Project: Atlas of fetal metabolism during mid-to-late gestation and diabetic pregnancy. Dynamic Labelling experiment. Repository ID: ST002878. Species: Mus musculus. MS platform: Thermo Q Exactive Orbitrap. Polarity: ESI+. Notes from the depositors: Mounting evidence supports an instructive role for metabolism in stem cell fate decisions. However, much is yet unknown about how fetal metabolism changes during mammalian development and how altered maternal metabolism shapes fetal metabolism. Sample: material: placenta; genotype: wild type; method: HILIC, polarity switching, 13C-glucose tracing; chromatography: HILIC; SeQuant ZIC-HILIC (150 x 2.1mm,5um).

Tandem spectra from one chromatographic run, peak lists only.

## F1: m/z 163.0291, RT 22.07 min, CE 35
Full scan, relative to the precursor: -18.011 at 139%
81.0254 | 12%
96.0237 | 18%
105.0344 | 17%
120.0237 | 18%
122.9882 | 13%
140.0134 | 34%
145.0190 | 29%
163.0282 | 100%

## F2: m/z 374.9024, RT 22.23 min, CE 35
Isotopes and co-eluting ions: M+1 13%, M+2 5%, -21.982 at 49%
65.0138 | 54%
120.8985 | 64%
338.8813 | 100%
370.2458 | 68%

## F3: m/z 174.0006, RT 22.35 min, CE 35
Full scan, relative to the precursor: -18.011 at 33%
52.0045 | 19%
65.7689 | 23%
67.3378 | 20%
70.2403 | 23%
74.8547 | 21%
82.5423 | 22%
98.0635 | 32%
174.0009 | 100%

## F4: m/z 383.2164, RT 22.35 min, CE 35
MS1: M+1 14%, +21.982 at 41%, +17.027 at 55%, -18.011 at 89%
66.8495 | 4%
67.8723 | 5%
81.6662 | 5%
81.7365 | 4%
83.6892 | 4%
88.2605 | 4%
91.2382 | 6%
103.0396 | 6%
165.1386 | 9%
167.7067 | 4%
178.3678 | 4%
184.5891 | 5%
193.1334 | 100%

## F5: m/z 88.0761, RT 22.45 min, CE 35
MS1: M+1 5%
58.0657 | 1%
60.0455 | 1%
70.0658 | 23%
83.1121 | 1%
88.0761 | 100%

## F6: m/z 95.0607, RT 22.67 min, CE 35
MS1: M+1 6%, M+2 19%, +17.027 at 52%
67.0548 | 8%
68.0501 | 14%
69.0994 | 2%
83.9640 | 2%
95.0608 | 100%

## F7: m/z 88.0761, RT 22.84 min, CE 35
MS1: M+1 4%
58.0659 | 2%
70.0657 | 23%
88.0761 | 100%

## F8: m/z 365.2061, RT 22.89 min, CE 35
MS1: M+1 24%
58.0449 | 4%
70.8763 | 5%
78.2594 | 6%
91.2353 | 7%
103.5779 | 5%
193.1338 | 100%

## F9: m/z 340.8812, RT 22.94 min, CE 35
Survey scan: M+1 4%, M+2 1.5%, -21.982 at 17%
128.9535 | 100%
234.9182 | 3%

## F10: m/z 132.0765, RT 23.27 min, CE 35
65.0076 | 73%
65.5607 | 76%
76.3523 | 86%
81.2311 | 81%
119.6437 | 94%
130.3099 | 100%

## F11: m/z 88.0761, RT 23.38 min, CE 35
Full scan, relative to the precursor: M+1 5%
68.0495 | 1%
70.0657 | 24%
88.0762 | 100%

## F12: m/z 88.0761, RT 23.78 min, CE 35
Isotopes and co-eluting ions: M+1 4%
67.0441 | 1%
70.0658 | 21%
88.0762 | 100%

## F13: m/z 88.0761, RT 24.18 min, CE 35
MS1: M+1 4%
70.0658 | 24%
88.0762 | 100%

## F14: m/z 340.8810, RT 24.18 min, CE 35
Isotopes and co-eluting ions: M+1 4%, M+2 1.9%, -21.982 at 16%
128.9535 | 100%
234.9177 | 2%

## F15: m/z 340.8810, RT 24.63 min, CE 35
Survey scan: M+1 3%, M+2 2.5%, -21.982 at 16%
128.9535 | 100%
234.9180 | 2%

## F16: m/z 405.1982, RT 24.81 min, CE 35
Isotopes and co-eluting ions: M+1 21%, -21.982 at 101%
89.0826 | 28%
192.0070 | 25%
289.8091 | 25%
335.1586 | 70%
405.2005 | 100%

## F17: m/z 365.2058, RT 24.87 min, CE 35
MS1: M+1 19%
63.0784 | 5%
98.9152 | 6%
103.0388 | 8%
193.1336 | 100%

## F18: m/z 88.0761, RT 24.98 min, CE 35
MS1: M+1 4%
60.0537 | 1%
70.0657 | 22%
88.0761 | 100%

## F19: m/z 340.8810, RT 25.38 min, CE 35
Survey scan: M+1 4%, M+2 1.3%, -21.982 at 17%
128.9535 | 100%
234.9179 | 2%

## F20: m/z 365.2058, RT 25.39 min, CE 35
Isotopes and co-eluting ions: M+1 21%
77.6840 | 5%
78.1628 | 5%
91.2366 | 6%
193.1335 | 100%
290.9078 | 6%

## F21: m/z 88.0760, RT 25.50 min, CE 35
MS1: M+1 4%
70.0658 | 25%
88.0761 | 100%

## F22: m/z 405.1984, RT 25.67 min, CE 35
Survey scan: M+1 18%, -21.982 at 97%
90.0234 | 20%
223.0491 | 28%
335.1581 | 70%
405.1998 | 100%

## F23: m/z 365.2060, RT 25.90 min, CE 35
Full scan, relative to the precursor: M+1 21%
57.5746 | 7%
59.6628 | 6%
66.6752 | 6%
67.4345 | 5%
74.2287 | 6%
89.6479 | 7%
91.2374 | 7%
147.3999 | 7%
193.1331 | 100%
339.8548 | 7%

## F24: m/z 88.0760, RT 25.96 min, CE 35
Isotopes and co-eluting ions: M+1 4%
65.8928 | 1%
66.0101 | 1%
70.0658 | 21%
74.1030 | 1%
88.0761 | 100%

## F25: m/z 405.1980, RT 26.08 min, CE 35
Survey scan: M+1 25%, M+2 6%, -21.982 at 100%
123.8637 | 25%
229.9219 | 30%
318.9902 | 26%
335.1580 | 60%
405.2001 | 100%

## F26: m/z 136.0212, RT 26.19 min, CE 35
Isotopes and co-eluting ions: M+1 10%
61.2790 | 4%
62.5174 | 4%
68.0713 | 4%
136.0216 | 100%

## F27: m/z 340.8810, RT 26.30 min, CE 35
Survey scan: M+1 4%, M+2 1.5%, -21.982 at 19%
128.9535 | 100%
234.9175 | 3%

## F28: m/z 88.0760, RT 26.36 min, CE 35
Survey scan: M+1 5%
62.2157 | 1%
69.7083 | 1%
70.0657 | 24%
75.4622 | 1%
85.8258 | 1%
88.0761 | 100%

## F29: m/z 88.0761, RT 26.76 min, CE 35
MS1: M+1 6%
68.0500 | 1%
70.0658 | 21%
88.0762 | 100%

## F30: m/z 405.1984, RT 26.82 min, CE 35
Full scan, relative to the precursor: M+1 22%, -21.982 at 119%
92.8803 | 20%
220.1501 | 28%
335.1577 | 59%
362.6739 | 29%
405.1991 | 100%
